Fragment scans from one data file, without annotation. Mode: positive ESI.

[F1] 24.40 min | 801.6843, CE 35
283.263 17.17
478.329 88.88
479.332 30.92
502.329 100.00
503.333 38.06
504.344 55.06
505.348 19.24
506.360 34.64
507.364 11.49
526.328 13.19
575.503 14.15
603.534 11.62
677.545 31.09
783.674 52.78

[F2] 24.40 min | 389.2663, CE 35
238.907 6.40
240.903 6.11
248.102 4.04
249.110 100.00
250.113 7.85
290.149 3.85
301.126 20.03
320.864 8.82
331.173 31.18
332.176 3.74
345.152 25.71
366.799 4.44
371.228 47.07
372.231 29.66

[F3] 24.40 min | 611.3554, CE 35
355.053 52.95
355.081 97.12
356.054 59.76
356.082 100.00
357.051 24.57
357.080 43.87
470.263 22.88
485.322 16.16
485.367 34.33
510.248 44.93
510.296 68.80
511.298 24.79
525.218 15.13
525.268 29.01

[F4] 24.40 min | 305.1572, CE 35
135.084 7.11
147.084 32.25
165.095 12.24
236.899 15.69
236.915 16.48
261.212 100.00
261.230 98.39
263.881 10.28
263.901 9.83
281.891 18.04
281.913 16.60
283.020 12.60
283.041 11.99
284.154 9.14

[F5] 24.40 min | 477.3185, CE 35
199.087 10.41
199.098 25.81
215.081 6.97
215.094 16.31
243.126 9.70
337.147 100.00
338.150 8.94
338.176 14.66
377.175 18.63
377.207 31.27
391.223 5.72
433.272 7.51
459.256 5.97
459.297 8.89

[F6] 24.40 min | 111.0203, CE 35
69.993 7.34
79.001 27.95
88.006 23.78
91.009 7.61
97.011 5.79
99.016 2.11
100.016 100.00
109.021 12.12
111.021 57.67

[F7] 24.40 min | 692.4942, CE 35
261.228 11.58
305.234 35.21
305.256 65.19
309.200 12.43
349.257 18.51
349.285 32.96
535.282 45.19
535.334 68.46
587.382 10.60
587.441 17.00
631.404 17.48
631.471 25.10
676.430 68.41
676.503 100.00

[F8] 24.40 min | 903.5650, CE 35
551.304 0.83
639.355 1.36
655.350 0.61
816.443 0.64
817.455 5.71
831.471 0.58
903.564 100.00

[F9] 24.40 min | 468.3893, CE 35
257.254 2.99
283.163 32.89
283.183 63.48
284.186 6.53
287.183 2.83
329.182 5.88
397.216 3.38
452.343 62.50
452.384 100.00

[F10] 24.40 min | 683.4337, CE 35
597.240 100.00

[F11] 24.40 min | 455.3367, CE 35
165.091 4.08
209.117 3.99
271.154 2.22
305.247 3.55
315.180 100.00
316.184 10.78
349.274 2.11

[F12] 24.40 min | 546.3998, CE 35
403.193 2.05
529.305 100.00
530.252 18.81

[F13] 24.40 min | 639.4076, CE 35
513.208 100.00
553.224 32.38
553.236 84.43

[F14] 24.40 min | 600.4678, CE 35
257.254 3.63
301.260 2.22
301.283 4.04
415.269 3.40
495.409 2.57
539.438 2.77
583.468 100.00
583.513 5.68
584.471 3.81

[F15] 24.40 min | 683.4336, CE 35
597.286 100.00

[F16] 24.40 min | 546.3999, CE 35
403.176 2.00
529.280 100.00
530.250 10.80

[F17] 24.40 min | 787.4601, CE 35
661.219 100.00

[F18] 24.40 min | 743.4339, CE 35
479.243 7.48
617.390 18.74
617.454 36.84
657.285 70.21
657.356 100.00

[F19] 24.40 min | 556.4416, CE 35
257.237 7.65
257.254 16.74
301.260 8.05
301.283 16.32
371.210 52.39
371.240 19.59
372.243 8.90
451.340 6.15
451.380 10.07
495.363 5.90
495.409 9.33
538.396 5.91
540.388 68.02
540.442 100.00

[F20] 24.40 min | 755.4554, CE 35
271.152 0.74
315.142 0.60
403.194 0.95
463.215 0.57
491.246 2.24
507.241 1.01
535.273 0.76
629.314 2.15
667.404 1.23
669.346 11.12
683.362 1.05
709.449 6.73
755.455 100.00

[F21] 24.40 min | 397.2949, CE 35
165.091 3.92
271.154 100.00
272.157 9.78
291.232 2.66
318.108 2.15

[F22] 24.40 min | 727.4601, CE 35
271.158 11.07
287.154 15.09
331.182 10.74
375.212 17.40
435.235 10.06
463.227 25.51
463.269 38.23
479.266 16.19
601.285 13.43
601.346 19.68
641.313 68.46
641.381 100.00
642.386 10.38
655.397 11.86

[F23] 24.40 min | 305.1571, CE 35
135.080 6.96
147.081 29.71
163.112 6.78
165.091 16.39
180.102 7.32
196.086 6.76
236.907 6.82
261.131 7.93
261.221 100.00
262.225 8.51
281.902 14.21
283.030 14.28
284.164 11.55
305.157 18.97

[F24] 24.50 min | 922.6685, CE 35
309.191 2.82
353.217 3.66
397.243 3.86
441.270 3.39
485.296 3.02
529.321 2.24
635.385 3.93
639.495 2.89
679.412 7.46
723.437 100.00
724.440 16.38

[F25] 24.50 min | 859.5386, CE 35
859.521 100.00

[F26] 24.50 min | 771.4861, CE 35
771.437 100.00

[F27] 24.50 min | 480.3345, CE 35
338.165 17.70
339.168 23.83
408.751 97.57
409.253 50.63
409.754 12.18
435.241 15.35
437.196 7.77
453.252 7.25
458.234 8.79
461.288 9.01
462.291 13.50
471.822 100.00
472.323 19.09
480.330 11.86

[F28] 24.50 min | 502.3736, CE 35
484.322 2.26
485.249 100.00
486.212 17.54

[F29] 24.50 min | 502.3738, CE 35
359.155 6.27
485.254 100.00
486.214 19.31

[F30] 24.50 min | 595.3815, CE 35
243.104 5.98
243.198 6.29
287.128 13.79
331.140 11.16
331.167 8.91
375.142 7.43
469.187 77.24
509.243 100.00

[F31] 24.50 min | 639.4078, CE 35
375.172 29.11
513.155 39.54
513.254 41.82
553.228 91.74
553.238 100.00
567.318 41.47

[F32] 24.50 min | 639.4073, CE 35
287.135 82.86
375.138 26.18
375.150 29.30
419.207 54.55
513.272 37.09
513.315 40.15
553.235 60.71
553.255 100.00

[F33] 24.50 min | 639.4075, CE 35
287.142 44.92
375.180 65.10
513.216 100.00
553.243 56.06
553.263 64.52

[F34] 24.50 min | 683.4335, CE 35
597.272 87.47
597.302 100.00

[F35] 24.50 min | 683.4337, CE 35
597.244 100.00
597.261 78.27

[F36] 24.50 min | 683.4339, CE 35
597.263 88.42
597.299 100.00

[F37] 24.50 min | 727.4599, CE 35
507.270 64.90
641.289 100.00
641.294 98.08

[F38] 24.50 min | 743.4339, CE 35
219.019 13.93
329.677 13.01
340.162 12.69
347.972 12.39
448.119 12.41
481.168 12.43
617.390 18.81
617.454 26.92
655.299 12.86
657.285 75.28
657.356 100.00
658.294 13.84
658.351 13.10
691.290 12.69

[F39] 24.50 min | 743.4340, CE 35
461.347 28.92
617.281 100.00
657.268 32.03
725.491 22.75

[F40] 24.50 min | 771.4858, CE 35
685.311 84.84
685.385 100.00

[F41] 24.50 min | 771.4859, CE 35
685.301 100.00
685.387 98.58

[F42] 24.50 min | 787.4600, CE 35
701.347 100.00

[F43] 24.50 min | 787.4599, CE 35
701.388 100.00

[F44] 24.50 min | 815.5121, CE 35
729.429 91.55
797.530 100.00

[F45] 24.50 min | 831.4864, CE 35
830.412 1.09
830.471 2.71
831.440 100.00

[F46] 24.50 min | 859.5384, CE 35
858.643 0.59
859.470 100.00

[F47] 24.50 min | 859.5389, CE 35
282.985 53.19
773.428 100.00

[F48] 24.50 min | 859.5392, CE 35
859.439 100.00

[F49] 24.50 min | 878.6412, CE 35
353.217 3.88
397.243 3.65
591.359 4.08
595.470 5.98
597.485 21.20
598.489 9.45
621.485 13.35
622.489 5.33
623.501 5.68
635.385 7.34
679.411 100.00
680.414 21.47
810.595 18.46
811.601 5.18

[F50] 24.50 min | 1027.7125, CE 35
1027.711 100.00

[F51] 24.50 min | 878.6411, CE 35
309.191 3.24
353.217 3.96
397.243 3.54
441.269 2.80
485.295 2.35
547.332 2.01
591.358 4.38
597.485 5.96
598.489 2.52
621.485 4.63
622.489 2.21
635.385 6.91
679.411 100.00
680.414 19.31

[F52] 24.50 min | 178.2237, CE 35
119.086 2.40
127.980 2.05
137.923 17.69
137.964 16.14
155.000 8.28
155.934 12.78
155.975 100.00
161.096 2.32

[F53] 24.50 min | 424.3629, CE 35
239.139 3.60
239.155 7.71
365.176 14.66
365.206 21.57
407.295 4.40
407.351 100.00
407.379 5.14
408.320 10.60
408.355 17.94

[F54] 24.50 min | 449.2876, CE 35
165.091 13.53
199.094 16.55
215.089 10.40
337.162 100.00
340.209 13.34
348.722 26.93
386.738 19.74
427.831 22.17
428.304 29.81
428.805 19.10
429.305 47.56
429.807 17.03
438.311 29.52
449.287 63.96

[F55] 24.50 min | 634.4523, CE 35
247.212 6.95
291.219 21.94
291.240 42.19
335.243 17.13
335.268 31.71
491.259 31.81
491.305 47.46
492.309 7.43
529.344 10.16
529.396 14.97
573.367 11.82
573.425 17.42
618.393 12.43
618.458 100.00

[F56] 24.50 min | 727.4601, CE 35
727.404 100.00

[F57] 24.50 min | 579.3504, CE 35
227.089 5.57
271.152 7.24
287.147 3.27
315.142 10.57
315.177 5.20
331.136 4.32
359.168 4.65
453.209 41.09
491.297 4.03
493.241 38.35
507.256 4.35
533.345 32.76
561.391 4.88
579.350 100.00

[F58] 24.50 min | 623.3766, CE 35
271.115 3.14
271.152 4.71
315.178 1.82
359.168 6.03
375.163 2.56
403.194 2.59
443.253 2.09
497.236 16.49
535.323 3.35
537.267 25.93
551.282 2.88
577.371 20.04
605.417 2.92
623.376 100.00

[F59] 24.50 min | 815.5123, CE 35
815.450 100.00

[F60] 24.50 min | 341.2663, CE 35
133.086 6.51
173.078 11.22
235.133 6.99
255.159 9.43
261.050 6.62
299.240 5.80
322.263 11.76
323.169 6.26
323.277 100.00
324.173 8.88
324.279 18.02
324.987 59.91
325.987 14.86
341.266 74.66

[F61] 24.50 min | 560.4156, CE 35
349.285 3.13
403.247 9.01
404.250 2.04
543.412 100.00
543.453 5.80
544.362 5.64

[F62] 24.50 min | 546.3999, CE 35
291.240 2.86
335.243 2.49
335.269 4.65
403.247 9.40
404.250 2.26
529.344 100.00
530.399 2.42

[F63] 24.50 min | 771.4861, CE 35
685.350 63.12
685.366 100.00

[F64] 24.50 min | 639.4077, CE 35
375.171 58.91
553.231 86.14
553.254 90.80
553.262 100.00

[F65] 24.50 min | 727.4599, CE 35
641.300 100.00

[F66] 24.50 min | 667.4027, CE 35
271.152 2.41
287.146 0.97
315.142 1.69
315.177 1.44
403.194 4.04
419.189 1.77
447.220 1.51
541.262 7.42
579.350 2.35
581.293 18.23
595.309 2.07
621.397 12.76
649.444 1.85
667.402 100.00

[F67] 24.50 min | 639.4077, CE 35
375.177 43.06
553.248 100.00

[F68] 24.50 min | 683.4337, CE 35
683.378 100.00

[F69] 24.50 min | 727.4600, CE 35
727.382 100.00

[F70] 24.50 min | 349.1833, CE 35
209.117 20.81
224.128 20.52
227.104 12.51
240.112 9.85
261.221 52.54
305.157 12.89
308.821 8.00
309.297 10.25
321.122 5.83
326.831 9.03
328.190 71.04
340.209 75.49
340.711 25.63
349.183 100.00

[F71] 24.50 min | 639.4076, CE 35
271.121 19.60
553.205 32.00
553.228 100.00
553.257 29.26
554.287 24.89

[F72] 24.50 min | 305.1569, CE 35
126.022 14.48
168.102 19.92
182.117 67.82
183.121 15.88
212.237 22.16
229.158 12.52
231.174 11.02
233.990 9.60
261.131 11.85
261.221 20.86
287.127 100.00
287.200 8.55
287.237 7.75
305.157 37.13

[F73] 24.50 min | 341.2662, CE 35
103.040 24.52
133.087 31.31
235.123 35.41
239.077 37.36
239.092 84.27
283.197 14.29
283.251 52.77
283.271 100.00
301.113 20.14
301.135 67.75
323.028 33.53
323.178 17.53
324.974 36.37
324.997 38.82

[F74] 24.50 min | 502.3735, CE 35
485.304 100.00
486.237 33.69

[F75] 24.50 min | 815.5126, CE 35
815.483 100.00

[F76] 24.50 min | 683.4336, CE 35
597.245 95.82
597.292 100.00
597.320 94.11

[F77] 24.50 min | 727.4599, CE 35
641.306 100.00

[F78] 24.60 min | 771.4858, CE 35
771.469 100.00

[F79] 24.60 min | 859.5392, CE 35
577.507 100.00

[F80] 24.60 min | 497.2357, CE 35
283.163 15.68
283.183 31.17
287.108 22.27
437.251 16.66
438.217 61.17
438.255 100.00
439.219 32.18
439.258 48.51
451.379 16.78
478.305 12.69
478.347 19.96
479.369 32.31
479.413 48.22
480.416 13.92

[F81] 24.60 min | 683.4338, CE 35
243.126 14.54
271.159 16.26
287.155 16.64
331.158 13.62
331.183 23.89
419.204 29.98
419.241 49.05
435.236 20.48
463.270 17.86
557.262 32.10
557.317 47.46
597.290 100.00
597.352 19.07
611.369 21.35

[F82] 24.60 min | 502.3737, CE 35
359.148 7.62
485.280 100.00
486.211 18.19

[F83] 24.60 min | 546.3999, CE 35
403.147 8.29
529.319 100.00
530.259 19.37

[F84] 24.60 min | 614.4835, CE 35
227.206 4.50
309.200 2.87
327.211 4.23
371.210 2.92
371.240 5.14
415.233 100.00
416.237 11.43
416.272 18.60
596.365 4.40
596.425 6.33
597.391 5.75
597.427 8.42
597.485 19.96
598.487 3.29

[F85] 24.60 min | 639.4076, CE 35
271.145 52.85
375.133 34.38
513.229 43.41
513.332 42.27
553.241 70.71
553.254 100.00
621.399 32.87

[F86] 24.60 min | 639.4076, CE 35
283.258 21.94
287.137 49.57
311.234 30.73
513.222 100.00
553.218 60.31
553.248 56.04

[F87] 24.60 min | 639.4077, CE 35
375.088 8.01
375.127 7.81
391.130 9.39
513.202 8.88
513.242 9.91
553.267 100.00

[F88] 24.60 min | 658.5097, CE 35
221.143 14.79
227.206 15.88
265.172 14.59
309.200 16.45
353.228 18.51
371.210 17.11
371.240 32.15
415.234 22.96
415.269 36.23
460.259 62.87
460.301 100.00
641.412 20.35
641.448 32.69
641.514 86.23

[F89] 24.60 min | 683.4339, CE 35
419.167 41.53
597.217 100.00
597.298 97.41
665.406 41.15

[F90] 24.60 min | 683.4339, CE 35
597.279 100.00

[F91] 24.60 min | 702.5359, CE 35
227.206 2.46
265.171 2.41
309.200 3.63
353.229 2.98
397.257 2.82
415.233 3.02
415.269 5.06
459.256 4.84
459.298 7.58
503.248 8.83
503.279 100.00
504.283 12.05
504.330 18.66
685.544 8.64
